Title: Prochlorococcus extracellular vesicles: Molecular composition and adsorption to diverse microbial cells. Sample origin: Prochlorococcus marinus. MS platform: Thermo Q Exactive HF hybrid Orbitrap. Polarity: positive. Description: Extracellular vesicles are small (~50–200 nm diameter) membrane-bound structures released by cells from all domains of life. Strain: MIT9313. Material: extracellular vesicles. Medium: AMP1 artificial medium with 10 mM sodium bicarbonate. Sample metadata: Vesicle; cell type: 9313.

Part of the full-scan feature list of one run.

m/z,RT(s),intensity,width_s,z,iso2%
616.706,1455,9.5e5,8,-,-
122.946,1455,9.5e5,15,-,-
468.790,1455,7.7e5,7,-,-
556.769,1455,6.9e5,8,-,-
496.767,1455,6.0e5,7,-,-
266.866,1456,2.0e7,11,1,14
328.866,1456,5.1e6,11,-,-
574.805,1456,3.6e6,10,1,27
428.796,1456,3.4e6,9,-,-
596.787,1456,2.4e6,8,-,-
240.886,1456,2.2e6,11,-,-
284.876,1456,2.2e6,10,-,-
680.769,1456,1.7e6,9,-,-
390.866,1456,1.6e6,11,-,-
450.804,1456,1.5e6,8,-,-
658.788,1456,1.4e6,7,-,-
534.786,1456,1.3e6,8,-,-
742.770,1456,1.1e6,8,-,-
696.743,1456,9.7e5,9,-,-
780.726,1456,9.5e5,6,-,-
550.735,1456,9.3e5,7,-,-
430.820,1456,8.7e5,11,-,-
330.864,1456,7.2e5,11,-,-
368.820,1456,6.0e5,9,-,-
488.761,1456,5.4e5,8,-,-
200.894,1457,1.3e7,13,1,16
282.839,1457,9.4e6,11,-,-
322.832,1457,6.6e6,10,-,-
388.804,1457,4.2e6,9,-,-
366.822,1457,3.0e6,10,-,-
428.822,1457,2.3e6,10,-,-
244.884,1457,2.1e6,11,-,-
284.837,1457,2.1e6,10,-,-
590.779,1457,1.8e6,10,-,-
512.805,1457,1.7e6,9,-,-
306.884,1457,1.6e6,13,-,-
510.742,1457,1.4e6,9,-,-
490.823,1457,1.4e6,10,-,-
444.770,1457,1.4e6,9,-,-
324.831,1457,1.4e6,9,-,-
612.761,1457,1.3e6,9,-,-
96.928,1457,1.2e6,15,-,-
674.762,1457,8.6e5,7,-,-
390.802,1457,8.3e5,9,-,-
430.795,1457,8.1e5,9,-,-
758.744,1457,7.3e5,8,-,-
550.760,1457,6.3e5,9,-,-
718.725,1457,6.2e5,8,-,-
362.824,1457,6.1e5,9,-,-
506.797,1457,5.8e5,9,-,-
160.901,1458,5.6e7,13,1,15
94.930,1458,7.6e6,15,-,-
178.873,1458,2.2e6,12,-,-
298.813,1458,2.0e6,10,-,-
338.806,1458,1.4e6,10,-,-
444.796,1458,8.6e5,10,-,-
526.716,1458,6.2e5,7,-,-
606.753,1458,5.6e5,8,-,-
216.868,1459,3.1e6,11,-,-
344.840,1459,2.4e6,11,-,-
242.878,1459,2.1e6,17,-,-
404.778,1459,1.5e6,9,-,-
382.796,1459,9.2e5,10,-,-
406.840,1459,9.1e5,9,-,-
218.866,1459,7.0e5,11,-,-
528.779,1459,6.9e5,9,-,-
466.779,1459,6.6e5,9,-,-
360.814,1459,5.9e5,10,-,-
176.875,1460,9.7e6,12,-,-
308.882,1460,1.6e6,15,-,-
242.910,1460,1.5e6,16,1,-
324.856,1460,1.5e6,13,1,23
260.858,1460,1.1e6,11,-,-
298.845,1460,9.9e5,14,-,-
390.828,1460,8.4e5,13,-,-
300.811,1460,6.3e5,10,-,-
406.802,1460,6.1e5,12,-,-
218.860,1461,1.2e6,15,-,-
274.826,1462,9.6e5,13,-,-
340.830,1462,7.3e5,12,-,-
234.834,1462,5.8e5,13,-,-
220.896,1463,2.3e6,18,-,-
258.852,1463,2.0e6,14,-,-
258.884,1463,1.0e6,13,-,-
196.878,1464,2.6e6,15,-,-
202.918,1464,2.4e6,17,1,20
202.886,1464,1.2e6,16,-,-
218.891,1464,1.1e6,14,1,31
180.904,1465,4.7e6,18,-,-
236.870,1465,1.3e6,15,-,-
136.946,1465,7.2e5,18,1,-
120.972,1466,9.4e5,28,-,-
174.896,1466,9.1e5,16,-,-
158.922,1467,2.1e6,20,-,-
161.999,1467,6.7e5,28,-,-
183.975,1468,1.6e6,30,-,-
